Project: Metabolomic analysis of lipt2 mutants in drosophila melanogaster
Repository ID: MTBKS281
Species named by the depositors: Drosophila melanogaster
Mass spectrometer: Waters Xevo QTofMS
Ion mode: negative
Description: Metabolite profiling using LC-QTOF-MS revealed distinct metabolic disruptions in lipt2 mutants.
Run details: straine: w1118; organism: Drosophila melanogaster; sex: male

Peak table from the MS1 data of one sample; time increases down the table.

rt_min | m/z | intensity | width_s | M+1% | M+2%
8.57 | 130.945 | 6.4e1 | 27 | - | -
8.68 | 217.005 | 4.6e1 | 21 | - | -
8.71 | 191.093 | 4.2e1 | 22 | - | -
8.74 | 181.066 | 5.4e1 | 6 | - | -
8.80 | 130.944 | 6.8e1 | 136 | - | -
8.84 | 181.068 | 4.3e1 | 3 | - | -
8.86 | 158.991 | 4.6e1 | 8 | - | -
9.02 | 217.007 | 4.7e1 | 6 | - | -
9.03 | 130.948 | 5.4e1 | 5 | - | -
9.06 | 127.000 | 7.0e1 | 6 | - | -
9.21 | 142.975 | 1.1e2 | 143 | - | -
9.24 | 158.990 | 4.6e1 | 34 | - | -
9.27 | 217.002 | 4.7e1 | 8 | - | -
9.36 | 155.071 | 4.5e1 | 22 | - | -
9.40 | 134.893 | 6.8e1 | 8 | - | -
9.41 | 426.021 | 8.0e2 | 5 | 12 | -
9.41 | 463.979 | 1.3e2 | 5 | - | -
9.41 | 134.896 | 5.8e1 | 12 | - | -
9.50 | 182.046 | 4.6e1 | 4 | - | -
9.57 | 158.988 | 4.6e1 | 3 | - | -
9.75 | 181.071 | 4.0e1 | 8 | - | -
9.81 | 143.034 | 1.4e2 | 10 | - | -
10.08 | 462.064 | 6.8e1 | 4 | - | -
10.20 | 181.070 | 4.1e1 | 18 | 10 | -
10.22 | 158.990 | 5.0e1 | 36 | - | -
10.43 | 154.086 | 5.1e1 | 19 | - | -
10.67 | 175.098 | 7.0e1 | 13 | - | -
10.82 | 158.990 | 4.5e1 | 34 | - | -
10.92 | 228.121 | 5.4e1 | 6 | - | -
10.93 | 272.111 | 4.4e1 | 3 | - | -
10.94 | 165.018 | 1.1e2 | 6 | - | -
11.00 | 238.889 | 7.5e1 | 4 | - | -
11.08 | 129.055 | 4.4e1 | 5 | - | -
11.09 | 181.068 | 4.1e1 | 24 | - | -
11.10 | 155.070 | 2.8e2 | 10 | 11 | -
11.10 | 111.081 | 9.2e1 | 11 | - | -
11.10 | 280.130 | 7.3e1 | 8 | 19 | 38
11.14 | 244.152 | 6.8e1 | 8 | - | -
11.32 | 158.989 | 4.6e1 | 27 | - | -
11.37 | 129.057 | 4.7e1 | 6 | - | -
11.44 | 157.086 | 2.7e2 | 8 | - | -
11.44 | 130.944 | 7.5e1 | 94 | 14 | -
11.45 | 170.082 | 1.2e2 | 6 | - | -
11.50 | 505.985 | 1.6e2 | 6 | - | -
11.50 | 197.807 | 6.8e1 | 12 | - | -
11.51 | 197.811 | 6.9e1 | 6 | - | -
11.67 | 313.212 | 6.3e1 | 5 | 16 | -
11.70 | 170.081 | 7.5e1 | 8 | - | -
11.74 | 181.069 | 4.4e1 | 17 | - | -
11.87 | 158.987 | 4.6e1 | 8 | - | -
11.92 | 203.128 | 1.1e2 | 4 | - | -
12.07 | 142.974 | 1.2e2 | 214 | - | -
12.13 | 170.082 | 7.8e1 | 5 | - | -
12.13 | 288.106 | 6.0e1 | 4 | - | -
12.35 | 132.946 | 4.3e1 | 163 | - | -
12.35 | 181.071 | 4.2e1 | 17 | - | -
12.39 | 198.110 | 5.5e1 | 3 | - | -
12.44 | 766.097 | 9.1e1 | 6 | - | -
12.56 | 135.044 | 4.4e2 | 5 | 11 | -
12.71 | 101.025 | 4.8e1 | 5 | - | -
12.72 | 158.989 | 5.4e1 | 62 | - | -
12.74 | 230.142 | 4.3e1 | 5 | - | -
12.75 | 155.070 | 4.5e1 | 10 | - | -
12.81 | 242.138 | 5.8e1 | 5 | - | -
12.86 | 156.990 | 4.6e2 | 435 | 7 | -
13.05 | 235.061 | 6.4e1 | 6 | - | -
13.05 | 186.111 | 4.1e1 | 4 | - | -
13.12 | 171.100 | 6.3e1 | 8 | - | -
13.12 | 240.119 | 4.1e1 | 5 | - | -
13.14 | 171.103 | 8.5e1 | 5 | - | -
13.17 | 168.988 | 4.2e2 | 6 | - | -
13.17 | 212.977 | 4.2e2 | 4 | - | -
13.18 | 212.978 | 4.4e2 | 6 | 5 | 2
13.25 | 59.016 | 1.8e2 | 675 | - | -
13.25 | 158.991 | 4.8e1 | 12 | - | -
13.35 | 189.055 | 5.0e1 | 7 | - | -
13.38 | 163.075 | 2.5e2 | 5 | 14 | -
13.39 | 158.989 | 4.7e1 | 17 | - | -
13.47 | 159.101 | 2.2e2 | 4 | - | -
13.53 | 191.033 | 5.5e1 | 8 | 18 | -
13.63 | 127.001 | 1.3e2 | 245 | - | -
13.65 | 142.975 | 1.4e2 | 80 | - | -
13.75 | 181.070 | 4.6e1 | 66 | - | -
13.76 | 141.016 | 4.1e2 | 299 | 7 | -
13.77 | 130.944 | 5.3e1 | 14 | 16 | -
13.98 | 397.305 | 5.6e1 | 8 | - | -
14.01 | 373.261 | 4.3e1 | 7 | 31 | 54
14.04 | 264.136 | 4.3e1 | 6 | - | -
14.12 | 127.075 | 4.7e1 | 5 | - | -
14.14 | 127.078 | 4.3e1 | 7 | - | -
14.17 | 242.143 | 4.3e1 | 5 | - | -
14.22 | 218.986 | 8.7e1 | 4 | - | -
14.22 | 217.050 | 6.8e1 | 8 | - | -
14.24 | 112.985 | 4.9e1 | 75 | - | -
14.28 | 212.977 | 4.1e1 | 13 | - | -
14.29 | 226.143 | 2.6e2 | 4 | - | -
14.29 | 200.122 | 1.2e2 | 3 | - | -
14.29 | 73.030 | 9.8e1 | 4 | - | -
14.29 | 227.140 | 5.4e1 | 4 | - | -
14.30 | 159.044 | 1.8e2 | 6 | 11 | -
